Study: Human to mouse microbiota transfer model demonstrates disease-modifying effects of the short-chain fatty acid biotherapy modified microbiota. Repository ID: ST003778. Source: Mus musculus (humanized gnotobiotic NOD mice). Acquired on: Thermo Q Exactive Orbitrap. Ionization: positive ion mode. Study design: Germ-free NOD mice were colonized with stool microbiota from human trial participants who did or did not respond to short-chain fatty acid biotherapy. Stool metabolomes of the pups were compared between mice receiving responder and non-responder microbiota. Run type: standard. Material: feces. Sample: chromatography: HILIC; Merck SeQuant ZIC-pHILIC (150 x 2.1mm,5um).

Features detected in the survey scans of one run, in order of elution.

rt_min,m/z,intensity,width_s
0.20,98.0714,2.0e5,4
0.25,340.1798,1.1e5,12
0.25,340.3277,9.8e4,11
0.26,103.0868,1.7e5,4
0.26,110.0715,1.0e5,4
0.36,103.0868,1.7e5,4
0.38,140.0822,4.1e5,4
0.38,122.0716,3.1e5,4
0.38,165.0784,2.3e5,4
0.38,137.0824,2.2e5,4
0.38,152.0821,2.1e5,8
0.38,125.0712,1.8e5,4
0.38,126.0665,1.8e5,4
0.38,138.0665,1.7e5,4
0.38,124.0873,1.7e5,6
0.38,136.0873,1.7e5,7
0.38,110.0714,1.5e5,6
0.38,128.0821,1.4e5,10
0.38,154.0977,1.2e5,4
0.38,166.0972,1.2e5,4
0.38,164.0934,1.2e5,7
0.38,236.1135,8.8e4,8
0.38,175.0978,8.2e4,8
0.43,103.0867,2.0e5,4
0.43,453.3972,7.8e4,18
0.59,103.0868,2.1e5,3
0.61,340.3160,1.0e5,75
0.69,103.0868,3.0e5,5
0.74,227.1525,7.4e4,15
0.88,100.1120,1.5e5,34
0.91,453.3971,7.4e4,26
0.98,103.0868,3.1e5,4
1.00,340.2942,1.1e5,19
1.04,340.3290,1.2e5,8
1.06,137.0824,4.0e5,4
1.06,114.0664,3.3e5,4
1.06,128.0821,3.3e5,5
1.06,97.0762,3.2e5,4
1.06,122.0716,3.2e5,4
1.06,126.0665,3.2e5,5
1.06,145.0975,3.0e5,4
1.06,124.0871,2.7e5,4
1.06,154.0978,2.6e5,6
1.06,136.0873,2.6e5,6
1.06,138.0666,2.5e5,5
1.06,165.0782,2.4e5,4
1.06,100.0394,2.2e5,4
1.06,152.0822,2.2e5,8
1.06,125.0713,2.2e5,4
1.06,99.0554,1.9e5,4
1.06,131.0817,1.9e5,5
1.06,149.0825,1.9e5,6
1.06,115.0868,1.8e5,6
1.06,95.0605,1.7e5,4
1.06,125.0824,1.7e5,6
1.06,141.0662,1.6e5,6
1.06,143.0819,1.6e5,5
1.06,129.0660,1.5e5,6
1.06,142.0979,1.3e5,6
1.06,114.0552,9.2e4,4
1.06,168.0679,8.5e4,14
1.06,188.0930,8.2e4,6
1.06,232.1191,8.1e4,8
1.06,202.1082,7.7e4,17
1.06,139.0871,7.6e4,7
1.11,227.1524,8.3e4,135
1.21,100.1120,1.6e5,56
1.27,453.3971,9.1e4,25
1.32,340.2036,9.6e4,69
1.34,103.0867,2.7e5,5
1.39,340.1906,1.1e5,15
1.47,413.2889,8.0e4,52
1.50,103.0867,2.8e5,5
1.53,145.9858,1.4e5,15
1.56,340.3285,1.2e5,32
1.60,136.0873,4.0e5,6
1.60,149.0825,3.9e5,6
1.60,125.0825,3.8e5,4
1.60,128.0822,3.8e5,4
1.60,117.0662,3.3e5,4
1.60,209.1035,3.1e5,7
1.60,125.0713,3.0e5,4
1.60,166.0977,2.6e5,5
1.60,114.0664,2.6e5,4
1.60,141.0663,2.0e5,4
1.60,195.0885,1.9e5,6
1.60,168.1135,1.8e5,5
1.60,131.0818,1.6e5,4
1.60,236.1138,1.6e5,7
1.60,143.0818,1.6e5,4
1.60,129.0662,1.6e5,5
1.60,221.1165,1.5e5,4
1.60,142.0979,1.4e5,6
1.60,232.1192,1.4e5,7
1.60,126.1029,1.3e5,9
1.60,251.1236,1.2e5,9
1.60,115.0868,1.1e5,5
1.60,204.1241,1.1e5,7
1.60,139.0869,1.1e5,7
1.60,156.1135,9.7e4,22
